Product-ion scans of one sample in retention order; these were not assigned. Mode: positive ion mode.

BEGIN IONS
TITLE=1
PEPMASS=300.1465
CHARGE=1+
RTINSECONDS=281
117.0821 6
161.1466 6
199.1047 11
213.1754 9
263.0192 9
268.2811 97
273.2432 12
282.3035 100
283.3141 84
283.9191 12
END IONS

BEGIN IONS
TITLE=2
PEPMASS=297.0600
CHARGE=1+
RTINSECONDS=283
116.0209 100
140.1373 6
191.1767 5
224.0341 10
279.2690 51
END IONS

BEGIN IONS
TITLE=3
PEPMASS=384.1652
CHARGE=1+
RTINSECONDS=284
88.1257 5
121.1035 5
123.0502 21
136.0327 6
142.1333 11
175.1752 58
183.2338 8
197.1582 7
198.1304 6
199.0654 21
252.1270 5
264.8480 32
267.1991 19
297.1475 35
298.9210 14
299.8481 5
303.2504 22
309.2414 5
323.2824 7
324.2503 51
326.3080 30
328.2708 18
335.2390 16
337.3100 68
338.2095 15
348.4037 23
349.2849 12
355.6964 17
356.3962 18
364.8537 12
366.4112 72
367.3460 100
END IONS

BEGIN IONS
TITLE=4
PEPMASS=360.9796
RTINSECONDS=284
116.0535 50
229.9744 6
231.9719 28
241.9668 5
285.0331 3
360.9795 100
END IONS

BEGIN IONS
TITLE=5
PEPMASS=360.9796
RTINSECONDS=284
87.9978 24
97.1064 11
118.1064 8
121.0879 14
123.1592 7
133.1580 6
151.0746 10
181.0651 29
209.2237 22
211.9208 13
213.1068 17
214.0661 16
259.2809 19
261.1879 100
270.1205 9
273.2476 21
283.3136 9
289.1053 23
299.3086 42
300.2330 31
301.3007 63
302.1889 7
303.1392 57
325.2674 66
328.6702 19
342.2660 38
343.2867 71
END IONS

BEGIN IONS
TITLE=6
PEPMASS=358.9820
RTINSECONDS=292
109.1204 57
116.0744 27
121.0173 20
165.1861 35
180.9380 22
211.1714 43
211.9962 39
219.1732 51
223.1631 43
228.9010 15
242.2477 74
250.2342 73
265.3343 44
277.2437 65
283.1527 55
284.2325 14
285.0161 74
298.7043 81
303.1158 100
321.3666 37
END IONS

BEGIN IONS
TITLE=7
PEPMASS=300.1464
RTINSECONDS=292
117.0755 1
138.9083 1
220.0824 1
268.2662 2
269.2683 1
296.3658 1
300.1465 100
END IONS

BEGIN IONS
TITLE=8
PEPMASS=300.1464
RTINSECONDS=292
127.1022 5
198.1433 5
238.1556 27
240.2111 7
264.2494 4
268.2195 100
282.2045 68
283.1593 37
283.7634 9
END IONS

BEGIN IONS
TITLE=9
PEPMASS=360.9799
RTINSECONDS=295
100.0850 4
116.0534 55
119.1607 3
153.0226 3
207.7754 3
229.9751 7
231.9721 30
232.9208 3
241.9698 4
317.9775 4
322.9160 3
345.8277 4
358.1726 3
360.9793 100
END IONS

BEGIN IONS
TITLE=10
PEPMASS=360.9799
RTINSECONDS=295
135.0616 7
147.0057 7
151.0951 21
171.1098 42
180.8210 15
203.0179 10
243.2256 17
245.0649 10
257.0858 15
259.2699 55
263.2907 39
269.2151 52
278.0729 25
278.9293 11
283.3257 8
287.2144 8
300.2670 57
301.0385 47
302.2799 19
303.1227 100
304.1974 7
316.7598 11
326.1753 5
343.3230 39
END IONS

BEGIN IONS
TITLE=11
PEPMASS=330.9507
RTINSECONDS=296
116.0536 65
201.9429 30
211.9380 3
255.0059 5
330.9507 100
END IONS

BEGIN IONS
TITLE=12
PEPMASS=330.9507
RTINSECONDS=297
99.0231 8
107.1324 5
115.9914 8
128.9512 6
173.1595 4
185.1902 7
191.2138 5
199.0734 8
210.1785 4
238.2169 9
249.1037 8
253.0806 31
255.0490 20
258.1953 8
263.0058 8
268.3251 25
269.2523 100
275.2448 11
288.2128 10
313.3757 31
END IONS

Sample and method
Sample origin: Homo sapiens
Mass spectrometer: LTQ Orbitrap Velos
Preparation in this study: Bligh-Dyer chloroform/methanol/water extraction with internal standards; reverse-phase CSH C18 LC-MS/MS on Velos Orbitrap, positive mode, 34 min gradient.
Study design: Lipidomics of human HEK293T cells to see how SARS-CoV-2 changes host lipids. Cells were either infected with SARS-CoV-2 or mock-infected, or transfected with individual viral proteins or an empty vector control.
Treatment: viral protein NSP10 plasmid
Strain: HEK293T
Time: 48 h
Material: cells
Study: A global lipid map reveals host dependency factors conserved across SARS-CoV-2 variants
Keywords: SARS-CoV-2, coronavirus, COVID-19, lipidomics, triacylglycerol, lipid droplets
